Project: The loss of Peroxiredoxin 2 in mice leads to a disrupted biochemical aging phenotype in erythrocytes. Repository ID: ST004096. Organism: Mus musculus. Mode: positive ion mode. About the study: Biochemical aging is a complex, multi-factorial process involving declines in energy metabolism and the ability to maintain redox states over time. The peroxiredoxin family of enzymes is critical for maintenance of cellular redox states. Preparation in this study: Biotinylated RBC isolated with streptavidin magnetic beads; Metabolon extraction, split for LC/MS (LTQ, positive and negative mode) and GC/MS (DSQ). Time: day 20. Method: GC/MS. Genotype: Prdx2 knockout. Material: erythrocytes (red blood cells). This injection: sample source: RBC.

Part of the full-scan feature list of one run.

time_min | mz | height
7.21 | 282.5 | 7.3e4
7.22 | 192.3 | 7.8e4
7.23 | 120.0 | 6.0e4
7.23 | 188.2 | 6.6e4
7.24 | 206.3 | 1.1e5
7.25 | 206.0 | 7.4e4
7.27 | 76.0 | 8.2e4
7.28 | 72.3 | 8.6e4
7.29 | 133.0 | 7.9e4
7.29 | 100.1 | 6.6e4
7.30 | 206.5 | 1.4e5
7.30 | 96.1 | 7.5e4
7.31 | 114.2 | 7.7e4
7.31 | 71.9 | 6.9e4
7.32 | 74.1 | 7.8e4
7.32 | 69.2 | 6.6e4
7.32 | 269.3 | 6.0e4
7.33 | 206.5 | 1.7e5
7.36 | 96.0 | 7.7e4
7.37 | 146.3 | 7.2e4
7.37 | 76.1 | 7.3e4
7.38 | 191.1 | 6.7e4
7.38 | 131.3 | 5.9e4
7.39 | 244.3 | 1.2e5
7.40 | 59.1 | 8.9e4
7.40 | 205.4 | 6.0e4
7.40 | 56.2 | 2.3e5
7.40 | 55.2 | 1.4e5
7.40 | 69.1 | 1.2e5
7.40 | 68.1 | 9.9e4
7.40 | 123.9 | 9.6e4
7.40 | 98.2 | 7.6e4
7.41 | 70.1 | 1.9e5
7.41 | 110.2 | 9.7e4
7.41 | 82.1 | 7.2e4
7.41 | 124.6 | 2.0e5
7.41 | 96.3 | 1.2e5
7.42 | 192.1 | 6.9e4
7.44 | 119.8 | 6.0e4
7.44 | 74.1 | 1.1e5
7.46 | 206.4 | 1.0e5
7.47 | 77.2 | 9.0e4
7.47 | 209.1 | 8.0e4
7.47 | 120.2 | 5.9e4
7.47 | 221.1 | 6.5e4
7.49 | 299.1 | 9.1e4
7.51 | 281.1 | 8.2e4
7.51 | 133.1 | 5.9e4
7.52 | 96.1 | 6.7e4
7.52 | 192.2 | 6.0e4
7.54 | 206.3 | 6.1e4
7.55 | 149.1 | 7.6e4
7.57 | 193.1 | 6.3e4
7.58 | 71.9 | 7.0e4
7.59 | 191.1 | 8.8e4
7.59 | 149.2 | 6.4e4
7.59 | 146.6 | 1.6e5
7.59 | 206.2 | 8.4e4
7.61 | 133.0 | 7.4e4
7.61 | 75.8 | 6.0e4
7.63 | 193.1 | 7.8e4
7.64 | 209.1 | 1.0e5
7.65 | 103.1 | 6.6e4
7.66 | 146.2 | 1.8e5
7.66 | 174.2 | 1.8e5
7.66 | 230.2 | 1.6e5
7.66 | 74.1 | 1.1e5
7.66 | 188.2 | 9.6e4
7.68 | 96.1 | 9.0e4
7.68 | 206.2 | 8.2e4
7.69 | 163.2 | 1.2e5
7.69 | 162.9 | 1.1e5
7.69 | 280.8 | 6.8e4
7.70 | 191.1 | 1.1e5
7.70 | 221.2 | 8.9e4
7.74 | 71.2 | 2.2e5
7.74 | 58.2 | 8.6e4
7.74 | 160.2 | 5.9e4
7.74 | 279.7 | 6.1e4
7.75 | 341.1 | 2.4e5
7.75 | 503.2 | 1.5e5
7.75 | 70.4 | 6.5e4
7.75 | 221.2 | 1.5e5
7.75 | 133.2 | 1.4e5
7.75 | 325.0 | 1.3e5
7.75 | 417.1 | 1.2e5
7.75 | 76.8 | 1.1e5
7.75 | 59.0 | 1.1e5
7.75 | 146.1 | 1.1e5
7.75 | 342.1 | 1.0e5
7.75 | 398.7 | 9.8e4
7.75 | 265.1 | 9.4e4
7.75 | 343.1 | 8.2e4
7.75 | 383.1 | 7.2e4
7.75 | 251.2 | 6.4e4
7.75 | 117.1 | 6.1e4
7.76 | 280.2 | 1.3e5
7.76 | 131.1 | 1.1e5
7.76 | 191.1 | 9.7e4
7.76 | 145.6 | 8.6e4
7.76 | 133.0 | 8.6e4
7.76 | 400.1 | 7.0e4
7.76 | 399.4 | 6.7e4
7.76 | 249.0 | 5.9e4
7.76 | 299.2 | 5.8e4
7.77 | 70.1 | 7.6e4
7.79 | 188.2 | 5.9e4
7.80 | 151.1 | 1.5e5
7.80 | 148.1 | 1.4e5
7.80 | 149.0 | 1.2e5
7.80 | 145.6 | 8.3e4
7.81 | 265.1 | 7.9e4
7.81 | 205.9 | 6.7e4
7.81 | 206.5 | 1.5e5
7.82 | 84.1 | 5.8e4
7.82 | 134.1 | 1.7e5
7.82 | 55.2 | 1.7e5
7.82 | 89.0 | 1.1e5
7.82 | 115.1 | 9.4e4
7.82 | 187.6 | 7.3e4
7.82 | 66.0 | 5.8e4
7.83 | 104.1 | 2.0e5
7.83 | 283.1 | 1.8e5
7.83 | 72.1 | 1.7e5
7.83 | 119.1 | 1.6e5
7.83 | 56.2 | 1.4e5
7.83 | 69.0 | 1.3e5
7.83 | 189.3 | 1.3e5
7.83 | 284.7 | 1.0e5
7.83 | 117.0 | 1.0e5
7.83 | 369.2 | 1.0e5
7.83 | 192.2 | 8.2e4
7.83 | 308.1 | 7.7e4
7.83 | 51.2 | 7.4e4
7.83 | 285.2 | 7.3e4
7.83 | 132.2 | 6.6e4
7.83 | 188.3 | 6.6e4
7.83 | 205.2 | 5.9e4
7.83 | 70.2 | 5.8e4
7.83 | 79.1 | 1.3e5
7.83 | 76.0 | 1.1e5
7.83 | 280.2 | 1.1e5
7.83 | 221.2 | 7.9e4
7.83 | 103.0 | 7.3e4
7.83 | 168.1 | 6.4e4
7.83 | 119.9 | 6.4e4
7.83 | 267.2 | 6.3e4
7.85 | 170.2 | 2.8e5
7.86 | 146.1 | 7.6e4
7.87 | 71.7 | 8.1e4
7.87 | 131.3 | 5.8e4
7.88 | 233.2 | 1.8e5
7.88 | 148.2 | 1.6e5
7.88 | 72.3 | 1.6e5
7.88 | 191.1 | 1.1e5
7.88 | 149.1 | 9.3e4
7.88 | 145.2 | 6.5e4
7.88 | 245.1 | 6.0e4
7.88 | 189.1 | 1.1e5
7.88 | 55.1 | 8.6e4
7.88 | 221.2 | 8.2e4
7.88 | 71.2 | 7.2e4
7.88 | 232.9 | 7.1e4
7.88 | 128.8 | 6.2e4
7.88 | 76.6 | 1.1e5
7.88 | 130.8 | 6.6e4
7.89 | 129.2 | 7.6e4
7.93 | 96.2 | 8.1e4
7.93 | 76.2 | 8.4e4
7.94 | 188.2 | 9.1e4
7.95 | 206.5 | 1.3e5
7.95 | 71.2 | 6.3e4
7.95 | 205.6 | 5.8e4
8.00 | 209.2 | 8.8e4
8.02 | 299.1 | 7.1e4
8.03 | 68.8 | 6.3e4
8.05 | 205.1 | 6.0e4
8.06 | 188.1 | 6.0e4
8.06 | 192.3 | 8.7e4
8.07 | 146.6 | 2.4e5
8.07 | 76.1 | 1.5e5
8.07 | 193.1 | 1.4e5
8.07 | 209.1 | 1.0e5
8.07 | 178.0 | 8.8e4
8.07 | 117.1 | 8.5e4
8.07 | 131.1 | 7.3e4
8.07 | 180.1 | 2.0e5
8.07 | 104.0 | 1.1e5
8.07 | 59.1 | 1.0e5
8.07 | 103.0 | 1.0e5
8.07 | 269.2 | 7.9e4
8.07 | 78.0 | 7.1e4
8.07 | 58.2 | 7.0e4
8.07 | 177.6 | 6.4e4
8.07 | 71.0 | 6.2e4
8.07 | 72.0 | 2.3e5
8.07 | 208.2 | 1.8e5
8.07 | 91.2 | 1.0e5
8.07 | 191.1 | 8.9e4
8.07 | 298.1 | 6.4e4
